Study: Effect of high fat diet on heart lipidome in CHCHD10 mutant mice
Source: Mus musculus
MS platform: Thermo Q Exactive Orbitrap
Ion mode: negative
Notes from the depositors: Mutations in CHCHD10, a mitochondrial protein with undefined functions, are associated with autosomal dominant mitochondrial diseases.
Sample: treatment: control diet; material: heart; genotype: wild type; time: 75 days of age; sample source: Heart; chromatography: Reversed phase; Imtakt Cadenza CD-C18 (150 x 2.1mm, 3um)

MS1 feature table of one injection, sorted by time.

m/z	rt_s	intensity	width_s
1508.0685	1127	1.2e5	5
1257.7343	1127	1.1e5	9
935.4679	1127	5.8e4	5
633.8841	1127	4.7e4	8
789.6093	1128	1.8e5	8
236.1051	1128	7.9e4	10
221.1543	1128	7.4e4	12
809.5700	1128	6.4e4	9
1516.0739	1129	5.1e5	7
851.5149	1129	4.1e5	20
309.1706	1129	6.7e4	15
890.6250	1129	6.3e4	5
1526.1135	1130	3.3e5	14
846.5677	1130	3.3e5	9
1207.7190	1130	2.9e5	16
473.2820	1130	1.6e5	13
914.4709	1130	1.5e5	13
903.5165	1130	1.4e5	20
911.4674	1130	1.3e5	5
953.6212	1131	3.0e5	14
1566.9653	1131	9.4e4	12
896.4970	1133	4.8e5	14
1542.0835	1133	3.3e5	17
824.4972	1133	2.0e5	17
831.5458	1133	1.6e5	7
216.2115	1133	1.1e5	10
215.4679	1133	5.5e4	10
850.5011	1134	4.5e5	17
778.6138	1134	4.3e5	11
864.5161	1134	2.8e5	13
954.4769	1134	2.1e5	8
216.2168	1134	1.4e5	10
303.2327	1134	9.1e4	9
767.0978	1135	5.3e5	10
1510.0828	1135	3.5e5	9
766.0002	1135	2.5e5	8
283.2638	1135	7.8e4	9
830.5412	1136	4.5e5	13
765.9642	1136	2.3e5	11
860.5427	1137	3.5e5	13
953.4744	1137	2.3e5	15
881.7002	1137	1.9e5	7
220.1546	1137	1.5e5	8
796.5812	1138	2.3e5	12
954.6262	1138	2.2e5	11
866.4673	1138	1.5e5	13
846.5767	1139	2.8e5	10
902.5135	1139	2.8e5	20
915.5976	1139	2.8e5	8
897.4990	1139	2.3e5	14
1540.1315	1139	1.6e5	12
712.5295	1139	1.4e5	6
1584.1041	1141	9.0e4	6
873.6005	1142	4.5e5	12
772.5928	1142	2.4e5	10
846.6158	1142	1.0e5	8
807.5847	1142	9.3e4	6
632.8848	1142	7.4e4	6
821.6388	1143	7.2e4	6
852.5198	1144	1.9e5	7
936.5943	1144	1.0e5	5
729.5885	1144	8.5e4	8
906.5848	1144	8.3e4	8
828.5727	1144	7.3e4	6
1016.5839	1144	7.1e4	7
242.1758	1144	5.8e4	9
1510.0850	1145	4.4e5	6
1255.7156	1145	2.8e5	8
1584.9370	1145	1.8e5	8
1555.1519	1145	1.5e5	5
922.5808	1145	1.4e5	10
815.5991	1145	1.2e5	5
850.5587	1145	9.2e4	8
1532.0698	1145	9.0e4	9
689.0064	1145	9.0e4	3
235.9258	1145	6.3e4	12
835.5839	1145	5.3e4	7
827.5142	1146	1.8e5	8
894.6226	1146	1.8e5	7
878.5176	1146	1.5e5	5
826.4986	1146	1.4e5	10
1283.7507	1146	1.3e5	20
593.5327	1146	1.0e5	12
1564.0728	1146	9.6e4	5
863.5995	1146	8.1e4	8
840.5138	1146	7.6e4	5
1486.0829	1148	4.5e5	8
1541.0727	1148	2.4e5	12
1280.0510	1148	1.4e5	7
841.6448	1148	1.2e5	7
1562.1496	1148	6.9e4	9
1587.1546	1149	2.8e5	8
696.4898	1149	1.1e5	7
802.6174	1149	7.4e4	7
299.2587	1149	4.9e4	17
1494.1019	1150	2.6e5	10
1575.0842	1150	1.5e5	10
858.5052	1151	4.1e5	9
1577.1097	1151	3.6e5	6
1260.7517	1151	3.5e5	8
